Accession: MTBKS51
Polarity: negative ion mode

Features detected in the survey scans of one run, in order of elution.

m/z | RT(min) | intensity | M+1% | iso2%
117.935 | 9.00 | 2.7e1 | - | -
648.326 | 9.00 | 8.1e0 | - | -
557.017 | 9.01 | 9.1e0 | - | -
657.018 | 9.01 | 9.1e0 | - | -
118.935 | 9.02 | 1.3e1 | - | -
171.941 | 9.02 | 6.3e0 | - | -
112.992 | 9.03 | 9.5e0 | - | -
118.997 | 9.03 | 9.1e0 | - | -
473.137 | 9.03 | 7.1e0 | - | -
648.021 | 9.05 | 8.6e0 | - | -
217.864 | 9.06 | 1.0e1 | - | -
447.136 | 9.06 | 7.2e0 | - | -
137.012 | 9.07 | 4.0e1 | - | -
501.151 | 9.07 | 1.0e1 | - | -
198.873 | 9.07 | 6.1e0 | - | -
293.181 | 9.08 | 1.9e1 | - | -
368.988 | 9.09 | 1.5e1 | - | -
218.875 | 9.09 | 1.2e1 | - | -
206.979 | 9.10 | 2.9e1 | - | -
134.897 | 9.10 | 1.1e1 | - | -
236.114 | 9.11 | 3.7e1 | - | -
134.991 | 9.11 | 1.7e1 | - | -
113.926 | 9.11 | 7.6e0 | - | -
173.871 | 9.12 | 1.7e1 | - | -
199.852 | 9.12 | 1.3e1 | - | -
237.106 | 9.12 | 8.1e0 | - | -
183.017 | 9.14 | 1.5e1 | - | -
113.935 | 9.15 | 7.1e0 | - | -
531.100 | 9.16 | 3.7e1 | - | -
178.977 | 9.17 | 1.1e1 | - | -
678.032 | 9.17 | 1.1e1 | - | -
127.937 | 9.17 | 7.5e0 | - | -
141.926 | 9.17 | 6.1e0 | - | -
502.104 | 9.18 | 1.1e1 | - | -
206.976 | 9.18 | 2.7e1 | - | -
368.980 | 9.18 | 1.6e1 | - | -
114.941 | 9.19 | 1.6e1 | - | -
142.936 | 9.19 | 6.1e0 | - | -
105.934 | 9.19 | 5.1e0 | - | -
647.022 | 9.20 | 2.0e1 | - | -
178.983 | 9.20 | 1.6e1 | - | -
171.878 | 9.20 | 7.1e0 | - | -
173.871 | 9.21 | 1.4e1 | - | -
136.906 | 9.21 | 9.1e0 | - | -
147.892 | 9.21 | 5.1e0 | - | -
117.933 | 9.22 | 3.0e1 | - | -
236.109 | 9.22 | 2.0e1 | - | -
101.955 | 9.22 | 5.1e0 | - | -
293.178 | 9.23 | 1.8e1 | - | -
528.091 | 9.23 | 1.4e1 | - | -
501.143 | 9.23 | 1.1e1 | - | -
162.989 | 9.23 | 1.7e1 | - | -
103.925 | 9.24 | 1.7e1 | - | -
187.859 | 9.24 | 9.1e0 | - | -
127.934 | 9.24 | 5.1e0 | - | -
693.340 | 9.25 | 6.1e0 | - | -
134.900 | 9.26 | 1.4e1 | - | -
237.116 | 9.26 | 6.1e0 | - | -
378.794 | 9.26 | 5.1e0 | - | -
125.932 | 9.27 | 2.9e1 | - | -
647.019 | 9.27 | 1.4e1 | - | -
173.878 | 9.28 | 1.5e1 | - | -
532.092 | 9.28 | 1.0e1 | - | -
117.931 | 9.29 | 3.1e1 | - | -
647.324 | 9.29 | 1.2e1 | - | -
154.942 | 9.29 | 8.1e0 | - | -
125.935 | 9.29 | 2.2e1 | - | -
114.936 | 9.29 | 1.3e1 | - | -
147.906 | 9.29 | 5.1e0 | - | -
183.021 | 9.30 | 1.6e1 | - | -
180.906 | 9.30 | 5.1e0 | - | -
379.795 | 9.30 | 5.1e0 | - | -
368.984 | 9.32 | 1.6e1 | - | -
101.946 | 9.32 | 1.1e1 | - | -
118.998 | 9.33 | 9.8e0 | - | -
146.942 | 9.34 | 2.7e1 | - | -
178.981 | 9.34 | 1.3e1 | - | -
143.996 | 9.34 | 8.1e0 | - | -
110.953 | 9.34 | 8.1e0 | - | -
293.186 | 9.34 | 1.4e1 | - | -
216.851 | 9.35 | 6.1e0 | - | -
511.100 | 9.36 | 2.0e1 | - | -
235.939 | 9.36 | 8.1e0 | - | -
816.499 | 9.36 | 4.6e0 | - | -
236.108 | 9.37 | 2.3e1 | - | -
206.979 | 9.38 | 3.0e1 | - | -
221.162 | 9.38 | 1.6e1 | - | -
200.865 | 9.38 | 9.9e0 | - | -
187.856 | 9.38 | 9.1e0 | - | -
134.992 | 9.40 | 1.9e1 | - | -
395.250 | 9.41 | 8.8e0 | - | -
173.875 | 9.42 | 2.4e1 | - | -
168.994 | 9.42 | 1.7e1 | - | -
100.936 | 9.43 | 5.4e1 | - | -
145.933 | 9.45 | 2.6e1 | - | -
368.985 | 9.45 | 4.4e1 | - | -
126.934 | 9.45 | 8.8e0 | - | -
142.945 | 9.46 | 8.1e0 | - | -
174.881 | 9.47 | 1.7e1 | - | -
215.874 | 9.47 | 9.1e0 | - | -
178.981 | 9.48 | 1.3e1 | - | -
146.887 | 9.48 | 8.1e0 | - | -
112.989 | 9.49 | 1.3e1 | - | -
125.878 | 9.49 | 9.4e0 | - | -
100.938 | 9.50 | 4.2e1 | - | -
217.866 | 9.51 | 1.6e1 | - | -
110.952 | 9.51 | 5.1e0 | - | -
114.938 | 9.52 | 1.8e1 | - | -
339.200 | 9.52 | 6.1e0 | - | -
162.987 | 9.53 | 1.7e1 | - | -
352.855 | 9.53 | 9.1e0 | - | -
159.899 | 9.53 | 5.1e0 | - | -
183.016 | 9.55 | 1.3e1 | - | -
261.851 | 9.55 | 5.1e0 | - | -
109.943 | 9.56 | 4.3e0 | - | -
218.876 | 9.57 | 1.3e1 | - | -
183.021 | 9.57 | 1.2e1 | - | -
125.932 | 9.58 | 2.8e1 | - | -
359.800 | 9.58 | 6.1e0 | - | -
118.998 | 9.59 | 1.0e1 | - | -
112.985 | 9.60 | 1.0e1 | - | -
114.942 | 9.62 | 1.9e1 | - | -
101.947 | 9.62 | 1.4e1 | - | -
187.851 | 9.62 | 1.3e1 | - | -
199.855 | 9.62 | 1.5e1 | - | -
118.995 | 9.62 | 7.1e0 | - | -
145.932 | 9.64 | 2.3e1 | - | -
134.996 | 9.64 | 1.4e1 | - | -
229.021 | 9.64 | 5.1e0 | - | -
102.952 | 9.65 | 3.8e1 | - | -
262.870 | 9.65 | 1.6e1 | - | -
194.913 | 9.66 | 5.8e0 | - | -
137.012 | 9.67 | 3.9e1 | - | -
173.872 | 9.67 | 2.3e1 | - | -
206.980 | 9.68 | 2.4e1 | - | -
218.868 | 9.68 | 1.1e1 | - | -
198.872 | 9.68 | 6.9e0 | - | -
174.880 | 9.69 | 1.7e1 | - | -
134.895 | 9.69 | 1.2e1 | - | -
272.795 | 9.69 | 1.1e1 | - | -
112.992 | 9.69 | 8.5e0 | - | -
235.938 | 9.69 | 6.1e0 | - | -
263.871 | 9.70 | 7.3e0 | - | -
142.946 | 9.70 | 6.1e0 | - | -
162.991 | 9.71 | 2.0e1 | - | -
352.859 | 9.71 | 1.0e1 | - | -
187.982 | 9.72 | 8.1e0 | - | -
135.908 | 9.73 | 9.8e0 | - | -
395.236 | 9.74 | 6.1e0 | - | -
183.023 | 9.75 | 1.1e1 | - | -
117.932 | 9.77 | 3.5e1 | - | -
129.880 | 9.77 | 9.1e0 | - | -
162.988 | 9.78 | 1.4e1 | - | -
126.942 | 9.78 | 7.1e0 | - | -
148.907 | 9.78 | 6.1e0 | - | -
368.978 | 9.78 | 3.1e1 | - | -
262.865 | 9.78 | 1.7e1 | - | -
146.942 | 9.79 | 2.1e1 | - | -
206.982 | 9.80 | 2.9e1 | - | -
114.938 | 9.80 | 1.9e1 | - | -
173.875 | 9.81 | 1.7e1 | - | -
162.991 | 9.82 | 1.6e1 | - | -
110.949 | 9.82 | 7.1e0 | - | -
143.986 | 9.82 | 4.3e0 | - | -
183.018 | 9.83 | 1.4e1 | - | -
171.881 | 9.83 | 8.1e0 | - | -
531.290 | 9.84 | 6.3e1 | 29 | -
485.283 | 9.84 | 5.4e1 | - | -
459.230 | 9.85 | 1.0e1 | - | -
102.951 | 9.87 | 3.7e1 | - | -
118.998 | 9.87 | 1.1e1 | - | -
134.899 | 9.89 | 1.3e1 | - | -
112.989 | 9.89 | 6.5e0 | - | -
188.860 | 9.89 | 6.1e0 | - | -
174.878 | 9.89 | 1.4e1 | - | -
135.905 | 9.89 | 1.0e1 | - | -
206.976 | 9.90 | 3.0e1 | - | -
145.932 | 9.90 | 2.0e1 | - | -
815.518 | 9.90 | 9.1e0 | - | -
216.854 | 9.90 | 7.1e0 | - | -
103.925 | 9.91 | 2.1e1 | - | -
101.938 | 9.91 | 1.4e1 | - | -
187.986 | 9.91 | 1.0e1 | - | -
180.899 | 9.92 | 6.1e0 | - | -
125.935 | 9.93 | 3.0e1 | - | -
178.982 | 9.93 | 1.5e1 | - | -
218.876 | 9.95 | 1.5e1 | - | -
486.288 | 9.96 | 1.6e1 | - | -
217.867 | 9.96 | 9.1e0 | - | -
118.994 | 9.98 | 1.0e1 | - | -
250.198 | 9.98 | 7.1e0 | - | -
118.932 | 9.99 | 1.6e1 | - | -
815.492 | 9.99 | 8.1e0 | - | -
136.899 | 9.99 | 5.1e0 | - | -
174.882 | 10.01 | 1.3e1 | - | -
469.802 | 10.01 | 7.7e0 | - | -
183.018 | 10.02 | 1.3e1 | - | -
112.986 | 10.03 | 1.0e1 | - | -
110.948 | 10.03 | 4.5e0 | - | -
125.931 | 10.05 | 3.1e1 | - | -
